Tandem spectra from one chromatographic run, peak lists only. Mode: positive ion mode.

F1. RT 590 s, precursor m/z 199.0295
strong (>30%): 125.003 158.003 106.992
medium (5-30%): 176.013 97.008 148.019
weak (<5%): 78.997 130.008

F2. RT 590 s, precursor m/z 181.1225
strong (>30%): 181.123 125.060
medium (5-30%): 125.096 163.112 116.972 135.117 107.086 97.065 93.070 145.101 95.086 111.081 153.128 111.968 121.101 83.049
weak (<5%): 139.988 111.044 81.070 121.065 135.081 109.101

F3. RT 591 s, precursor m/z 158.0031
strong (>30%): 125.003 97.008 106.992
medium (5-30%): 78.997 148.019
weak (<5%): 130.008 120.024 158.003

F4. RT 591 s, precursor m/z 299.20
strong (>30%): 299.200 171.117 119.086 189.128 157.102 276.155 143.086 105.070 131.086 109.101 147.117 145.101 197.133 199.149 121.101 207.138 107.086 169.102 81.070 159.117 281.189 173.133

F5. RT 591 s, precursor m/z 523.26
strong (>30%): 195.003 523.265 117.055
medium (5-30%): 311.258 176.993 139.037 329.269 369.263
weak (<5%): 81.070 333.240 351.251 95.086 75.044 79.055 107.086 109.101 121.101 93.070 159.117 83.086 119.085 133.101

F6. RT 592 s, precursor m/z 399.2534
strong (>30%): 381.244 173.097 145.102 95.049 151.076 201.128 119.086
medium (5-30%): 207.138 105.070 131.086 109.065 95.086 399.257 93.070 121.101 133.101 107.086 81.070 189.128 123.081 173.133 109.101

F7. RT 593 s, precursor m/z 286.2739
strong (>30%): 286.274
medium (5-30%): 118.086
weak (<5%): 251.201 240.269 95.086 263.141 268.264

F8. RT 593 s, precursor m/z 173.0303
strong (>30%): 150.014 122.019
medium (5-30%): 132.004 99.003 173.030
weak (<5%): 145.035 97.008 104.009

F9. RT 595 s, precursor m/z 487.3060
strong (>30%): 123.081 437.270 75.044 109.065
medium (5-30%): 107.086 151.076 113.060 286.192 91.054 93.070 469.295 121.101 119.086 95.086 105.070 79.055 119.049 133.101 95.049 145.102 135.081 109.101

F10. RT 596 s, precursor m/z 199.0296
strong (>30%): 125.003 158.003 106.992
medium (5-30%): 176.014 97.008
weak (<5%): 148.019 78.997 130.008

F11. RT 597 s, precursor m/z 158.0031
strong (>30%): 125.003 97.008 106.992
medium (5-30%): 78.997 148.019
weak (<5%): 130.008 120.024

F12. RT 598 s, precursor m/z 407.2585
strong (>30%): 151.076 407.263 95.049 207.138 143.086 137.060
medium (5-30%): 107.086 105.070 227.144 157.102 119.086 95.086 145.102 171.117 93.070 123.081 81.070 189.128 161.097 133.101 121.101 109.101

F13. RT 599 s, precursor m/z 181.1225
strong (>30%): 181.123 125.060
medium (5-30%): 135.117 163.112 107.086 93.070 145.101 95.086 97.065 111.081 153.128
weak (<5%): 116.972 135.081 83.049 125.096 81.070 138.068 121.101 109.101 139.076 121.065 111.044

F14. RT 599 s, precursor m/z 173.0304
strong (>30%): 150.014 122.019
medium (5-30%): 132.004 99.003 173.030
weak (<5%): 145.035 97.008

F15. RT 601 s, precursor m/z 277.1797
strong (>30%): 165.055 147.044 221.118
medium (5-30%): 203.107 259.169
weak (<5%): 137.060 89.059

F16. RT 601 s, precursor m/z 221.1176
strong (>30%): 147.044 165.055
medium (5-30%): 203.107 221.117
weak (<5%): 174.985 119.049

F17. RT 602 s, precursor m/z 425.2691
strong (>30%): 407.259 151.076 207.138 95.049 402.170 143.086
medium (5-30%): 171.117 227.143 157.101 189.128 123.081 105.070 145.101 179.107 107.086 119.086 133.101 199.112 93.070 161.096 199.148 389.248

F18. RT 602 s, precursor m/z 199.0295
strong (>30%): 125.003 158.003 106.992
medium (5-30%): 176.014 97.008 148.019
weak (<5%): 78.997 130.008

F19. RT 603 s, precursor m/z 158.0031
strong (>30%): 125.003 97.008 106.992
medium (5-30%): 78.997 148.019
weak (<5%): 130.008 120.024

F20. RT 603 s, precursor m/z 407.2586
strong (>30%): 407.261 151.076 207.138 95.049 143.086 227.143 107.086 157.102 189.128 145.101
medium (5-30%): 123.081 171.117 135.117 133.101 95.086 119.086 93.070 105.070 199.148 199.112 81.070 389.249

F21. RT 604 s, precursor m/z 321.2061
strong (>30%): 321.207 219.139 191.143
medium (5-30%): 97.029 165.091 289.180 163.112 155.107 95.086 133.101 81.070 107.086 177.127 205.123 135.081 123.081
weak (<5%): 121.101 109.101 119.085 97.065 99.044 149.097

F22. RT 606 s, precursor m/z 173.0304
strong (>30%): 150.014 122.019
medium (5-30%): 132.004 99.003 173.030
weak (<5%): 145.035 97.008 104.009

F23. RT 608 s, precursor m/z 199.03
strong (>30%): 125.003 158.003 106.992
medium (5-30%): 176.014 97.008 148.019
weak (<5%): 78.997 130.008

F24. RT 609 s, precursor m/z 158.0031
strong (>30%): 125.003 97.008 106.992
medium (5-30%): 78.997 148.019
weak (<5%): 130.008 120.024

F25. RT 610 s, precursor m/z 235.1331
strong (>30%): 217.123 235.133
medium (5-30%): 188.973 95.086 206.984 175.076 81.070 133.101 119.086 179.071 217.195 175.112 175.148 121.101 161.133 105.070 107.086 109.101 147.117 161.096 147.081 189.164

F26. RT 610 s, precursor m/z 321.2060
strong (>30%): 321.206 219.138
medium (5-30%): 191.143 97.029 289.179 121.101 95.086 81.070 133.101 135.117 145.101 109.101 107.086
weak (<5%): 93.070 177.128 105.070 119.086 159.118 149.096 131.086 123.081 123.117

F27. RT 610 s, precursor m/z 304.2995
strong (>30%): 304.300 91.054
medium (5-30%): 268.300 212.238

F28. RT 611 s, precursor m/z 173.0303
strong (>30%): 150.014 122.019
medium (5-30%): 132.004 99.003 173.030
weak (<5%): 145.035 97.008

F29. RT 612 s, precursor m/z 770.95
strong (>30%): 387.215 184.074
medium (5-30%): 515.128
weak (<5%): 86.097 91.054 105.070 81.070 104.107 145.102 131.086 643.037 95.049 133.101

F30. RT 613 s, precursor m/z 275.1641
strong (>30%): 215.144
medium (5-30%): 119.086 275.164 159.081 91.054 133.101 105.070 173.133 145.102 95.086 147.117 131.086 161.133 159.117 107.086 257.190
weak (<5%): 81.070 93.070 109.101 121.101 173.096 229.160

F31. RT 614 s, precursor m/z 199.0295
strong (>30%): 125.003 158.003 106.992 176.014
medium (5-30%): 97.008 148.019
weak (<5%): 78.997 130.008

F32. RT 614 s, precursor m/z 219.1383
strong (>30%): 219.139
medium (5-30%): 163.076 135.081
weak (<5%): 173.133 81.070 145.101 121.101 177.128 109.065 131.086 159.117 107.086 121.065 201.127 119.086 191.143 105.070 149.096 95.086 135.117 93.070 109.101

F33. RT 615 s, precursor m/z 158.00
strong (>30%): 125.003 97.008 106.992
medium (5-30%): 78.997 148.019
weak (<5%): 130.008 120.024

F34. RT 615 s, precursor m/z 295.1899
strong (>30%): 95.086 221.117 277.217 239.126 107.086 83.086 119.086 121.101 239.109 109.101 93.070 175.112 111.080 81.070 85.029 193.123 147.117 139.076 135.117 133.101 105.070 179.107

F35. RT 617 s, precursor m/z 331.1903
strong (>30%): 271.170 191.107 121.101 215.107 151.076 227.144 177.091
medium (5-30%): 228.151 213.128 229.159 163.112 173.097 185.097 189.128 171.117 105.070 331.188 145.102 211.149 135.081 229.124 149.096

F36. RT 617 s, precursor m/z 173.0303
strong (>30%): 150.014 122.019
medium (5-30%): 132.004 99.003 173.030
weak (<5%): 145.035 97.008

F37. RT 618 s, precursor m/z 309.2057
strong (>30%): 221.118 115.039 85.029 175.112
medium (5-30%): 253.144 193.123 87.044 203.107 161.096 165.055 309.207 133.101
weak (<5%): 137.060 179.107 277.180 133.065 83.086 119.086 147.117 249.185 137.096 121.101

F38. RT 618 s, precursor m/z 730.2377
strong (>30%): 184.074 730.239 97.065 80.050 712.228 104.107
medium (5-30%): 86.097 333.985 82.065 194.118 351.997 149.096 172.113 81.070 125.000 147.081 167.107 191.107 209.118 94.065 93.070 211.112

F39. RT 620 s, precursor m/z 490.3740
strong (>30%): 104.107 490.370
medium (5-30%): 132.102
weak (<5%): 86.097

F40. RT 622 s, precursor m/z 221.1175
strong (>30%): 161.096 165.055 221.118 179.107
medium (5-30%): 175.112 203.107 137.060
weak (<5%): 193.123 133.101

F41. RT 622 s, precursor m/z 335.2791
strong (>30%): 89.060 133.086
medium (5-30%): 85.101 195.123 233.154 177.112 335.279 107.070 193.065 195.061 151.097
weak (<5%): 83.086

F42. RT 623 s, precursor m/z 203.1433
strong (>30%): 203.143 185.133
medium (5-30%): 170.109 157.101
weak (<5%): 161.133 119.086 161.096 159.117 143.086 156.094 145.101 155.085

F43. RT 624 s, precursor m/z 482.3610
strong (>30%): 104.107
medium (5-30%): 482.361 184.074 86.097 125.000

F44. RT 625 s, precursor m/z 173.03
strong (>30%): 150.014 122.019
medium (5-30%): 132.004 99.003 173.030
weak (<5%): 145.035 97.008

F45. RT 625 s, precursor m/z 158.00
strong (>30%): 125.003 97.008 106.992
medium (5-30%): 78.997 148.019
weak (<5%): 130.008 120.024

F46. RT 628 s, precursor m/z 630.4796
strong (>30%): 89.060 85.101 133.086
medium (5-30%): 273.243 229.217 177.113 185.190 141.164 117.091 87.044 131.107 99.117 283.175 83.086 447.348
weak (<5%): 175.133 630.485 87.081 131.070 239.149 448.352 107.070

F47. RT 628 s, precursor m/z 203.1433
strong (>30%): 203.143
medium (5-30%): 185.133 170.109 157.102 161.096
weak (<5%): 133.101 119.086 161.133 159.117 145.101 143.086 175.112 105.070 156.094 147.117 142.078 91.054 155.085

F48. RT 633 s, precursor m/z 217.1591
strong (>30%): 217.159
medium (5-30%): 199.148 184.125 175.148 133.101
weak (<5%): 171.117 175.112 157.102 147.081 161.096 159.117 166.029 119.086 176.014 147.117 148.019 173.133 174.104 170.110 143.086 97.065 105.070

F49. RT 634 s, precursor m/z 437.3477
strong (>30%): 89.060 85.101
medium (5-30%): 133.086 131.107 87.044 83.086 229.217 87.081
weak (<5%): 177.113 107.070 99.117 141.164 103.076 147.102 185.190 97.101 209.077 117.091

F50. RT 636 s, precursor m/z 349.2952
strong (>30%): 89.060 85.101
medium (5-30%): 87.081 131.107 87.044 103.076 83.086 229.217
weak (<5%): 147.102 141.164 99.117 185.190 243.232 133.086 107.070 97.101 287.258 349.296

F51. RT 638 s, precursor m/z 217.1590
strong (>30%): 217.159
medium (5-30%): 171.117 199.148 157.101
weak (<5%): 161.096 173.133 184.125 159.117 133.101 170.109 175.148 119.086 143.086 156.094 175.112 145.101

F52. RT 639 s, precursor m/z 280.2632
strong (>30%): 95.086 81.070 245.227 109.101 263.237 149.024 150.027 83.086 280.264 133.101 97.101 123.117 121.101
medium (5-30%): 147.117 119.086 107.086 161.133 135.117 175.148 149.133 93.070 114.092

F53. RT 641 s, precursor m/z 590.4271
strong (>30%): 89.060 133.086 291.232
medium (5-30%): 247.206 121.065 85.101 177.112 165.091 573.401 87.044 147.081 447.260 149.096 335.259 209.117 447.347 131.070
weak (<5%): 135.081 590.426 273.221 163.112 93.070

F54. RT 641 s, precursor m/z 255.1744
strong (>30%): 135.081 255.175
medium (5-30%): 211.149 107.086 109.065 117.070 173.133 196.125 213.164 93.070 197.133 79.055 81.070 171.117 91.054 133.101
weak (<5%): 105.070 123.117 121.101 237.165 145.102 157.102

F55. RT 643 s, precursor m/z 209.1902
strong (>30%): 209.190 111.081
medium (5-30%): 95.086 97.065 113.096 85.101 93.070 107.086
weak (<5%): 153.128 81.070 135.117 83.086 121.101 109.101 125.096 97.101 191.180 79.055 139.112 83.049

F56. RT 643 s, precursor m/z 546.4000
strong (>30%): 89.060 133.086 121.065 291.232
medium (5-30%): 165.091 247.206 177.113 529.373 85.101 87.044 149.096 403.234 147.081 209.118 135.080 93.070 163.112 335.258 131.071 144.066
weak (<5%): 95.086 447.347

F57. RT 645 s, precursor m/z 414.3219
strong (>30%): 271.154 121.065 89.060 165.091 133.086
medium (5-30%): 396.420 85.101 397.296 209.118 93.070 291.232 177.113 147.081 149.096 183.102 247.206 135.081 81.070
weak (<5%): 95.086 227.128 95.049 378.412

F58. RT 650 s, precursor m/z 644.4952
strong (>30%): 89.060 133.086
medium (5-30%): 85.101 177.113 87.044 117.091 257.248 447.347 131.071
weak (<5%): 627.465 184.074 97.101 104.107 301.274 233.190 213.221 111.117

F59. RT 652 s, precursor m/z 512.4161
strong (>30%): 89.060 133.086
medium (5-30%): 85.101 177.112 495.390 327.202 257.248 117.091
weak (<5%): 301.273 447.348 97.101 87.044 111.117 221.139 107.070 213.222 99.117 239.149 169.195 283.175

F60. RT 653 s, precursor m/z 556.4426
strong (>30%): 89.060 133.086
medium (5-30%): 177.113 85.101 117.091 539.417 301.112 257.248 447.347 87.044 371.229
weak (<5%): 97.101 111.117 301.274 131.070 345.063 107.070

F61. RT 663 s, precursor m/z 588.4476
strong (>30%): 87.044 133.086 233.191 181.123 249.149 161.097 89.060 277.216 121.065 267.159
medium (5-30%): 163.112 101.060 147.081 205.123 325.201 273.221 119.049 321.243 447.347 135.081 149.096 207.138

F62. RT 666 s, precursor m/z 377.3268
strong (>30%): 89.060 85.101
medium (5-30%): 133.086 103.076 195.122 99.117 87.081 151.097 113.132 83.086
weak (<5%): 97.102 131.107 147.102 117.091 257.248 107.071 297.240 111.117 87.044 141.164

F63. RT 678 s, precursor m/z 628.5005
strong (>30%): 89.060 133.086
medium (5-30%): 177.112 85.101 117.091 285.279 87.044 611.476 97.101
weak (<5%): 83.086 329.307 447.347 107.071 111.117 221.139 415.255 283.175 628.502

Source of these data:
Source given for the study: Pseudonitzschia
Acquired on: Q-Exactive
Preparation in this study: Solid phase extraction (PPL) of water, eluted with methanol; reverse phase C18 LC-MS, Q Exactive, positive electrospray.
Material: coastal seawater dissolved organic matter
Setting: coastal seawater site
Extract: unfiltered
Project: Pseudonitzschia Metabolomes
MassIVE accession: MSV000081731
